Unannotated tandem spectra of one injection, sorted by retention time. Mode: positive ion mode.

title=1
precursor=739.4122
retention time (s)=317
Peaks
(144.1095,17)
(159.0994,18)
(163.0503,24)
(183.1494,23)
(213.9554,18)
(229.1524,94)
(230.1567,25)
(245.1192,28)
(273.1335,33)
(301.1266,100)
(305.1280,19)
(398.1793,54)
(399.1826,19)
(435.9951,18)

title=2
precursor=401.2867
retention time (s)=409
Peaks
(107.0469,11)
(110.0687,13)
(131.0031,10)
(211.1384,12)
(248.1623,10)
(257.9843,10)
(264.3031,14)
(297.2987,10)
(332.2680,10)
(333.7118,12)
(361.1559,10)
(385.3524,10)
(399.2111,14)
(401.2887,100)

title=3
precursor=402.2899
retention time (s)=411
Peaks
(107.0469,26)
(110.0687,28)
(119.0871,23)
(168.1150,25)
(174.1139,23)
(223.0466,23)
(224.0631,24)
(244.1235,26)
(260.9560,28)
(291.1563,23)
(292.1545,24)
(296.2878,31)
(297.2940,41)
(402.2894,100)

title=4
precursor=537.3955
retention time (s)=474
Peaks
(95.0971,13)
(102.0908,26)
(123.1165,12)
(129.0155,11)
(159.1197,10)
(213.1221,15)
(239.1181,11)
(256.2762,17)
(283.2638,16)
(300.2935,20)
(340.3202,100)
(341.3257,14)
(366.3431,19)
(458.3480,17)

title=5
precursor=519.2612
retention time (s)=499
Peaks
(63.9973,15)
(80.9471,13)
(95.0835,12)
(107.0820,12)
(174.9913,17)
(209.8523,12)
(251.1419,15)
(252.0547,12)
(278.8443,12)
(307.1065,15)
(363.1744,17)
(364.1699,21)
(492.5526,12)
(519.2614,100)

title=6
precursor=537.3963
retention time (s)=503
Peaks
(282.2771,24)
(307.1080,20)
(347.3096,13)
(353.2600,15)
(362.3395,13)
(363.1841,17)
(398.4728,15)
(431.7468,13)
(441.0489,14)
(441.2130,25)
(441.2527,13)
(442.2184,16)
(497.2796,100)
(498.2809,55)

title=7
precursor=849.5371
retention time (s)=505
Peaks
(87.0439,10)
(136.0497,8)
(186.9650,8)
(206.1794,8)
(301.1212,8)
(353.2652,13)
(389.4255,8)
(430.3641,10)
(498.0290,10)
(519.2604,100)
(520.2647,39)
(520.4357,8)
(521.2580,8)
(808.0019,8)

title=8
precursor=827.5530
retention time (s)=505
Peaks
(165.9287,12)
(176.0630,15)
(294.0911,13)
(353.2625,41)
(353.3333,12)
(354.2669,17)
(458.0041,12)
(458.8085,19)
(461.9863,14)
(476.1811,13)
(495.2646,14)
(497.2777,100)
(498.2817,25)
(499.2934,13)

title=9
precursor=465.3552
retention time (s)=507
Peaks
(86.0988,14)
(94.9535,10)
(135.0023,17)
(187.0955,12)
(216.9171,13)
(244.9909,10)
(260.1154,10)
(311.2573,11)
(353.2699,12)
(365.2743,10)
(368.3492,27)
(427.9715,15)
(439.8474,10)
(465.3558,100)

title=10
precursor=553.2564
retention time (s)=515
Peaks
(87.0439,15)
(89.0641,16)
(129.0876,15)
(135.0014,20)
(182.0883,14)
(182.9584,16)
(195.1030,14)
(283.1862,13)
(315.9429,14)
(354.2608,16)
(419.1851,27)
(437.1833,18)
(441.1492,14)
(553.2521,100)

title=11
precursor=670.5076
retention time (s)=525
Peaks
(120.9643,14)
(136.9623,12)
(142.1758,12)
(176.0744,15)
(177.1592,12)
(184.8939,12)
(223.0494,14)
(283.2634,100)
(284.2663,21)
(327.2824,12)
(350.2331,21)
(360.1892,12)
(370.9338,13)
(427.2229,12)

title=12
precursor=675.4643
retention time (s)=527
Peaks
(85.0964,13)
(97.0649,16)
(97.1002,13)
(124.1177,14)
(271.2350,16)
(283.2647,33)
(325.2715,56)
(326.2764,20)
(350.2103,25)
(350.2393,23)
(470.8947,15)
(551.3191,14)
(635.3569,13)
(675.4632,100)

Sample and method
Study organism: Homo sapiens
Instrument: maXis
Study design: Clinical bacterial isolates from cystic fibrosis patients were grown on Todd Hewitt agar and profiled by LC-MS. Runs include isolates of several species plus blanks and mixed controls.
Preparation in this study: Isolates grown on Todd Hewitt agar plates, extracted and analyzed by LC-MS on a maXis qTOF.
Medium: Todd Hewitt agar
Material: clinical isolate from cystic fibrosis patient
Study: CF Strains Todd Hewitt Agar
Tags: Cystic fibrosis, bacterial isolates
Accession: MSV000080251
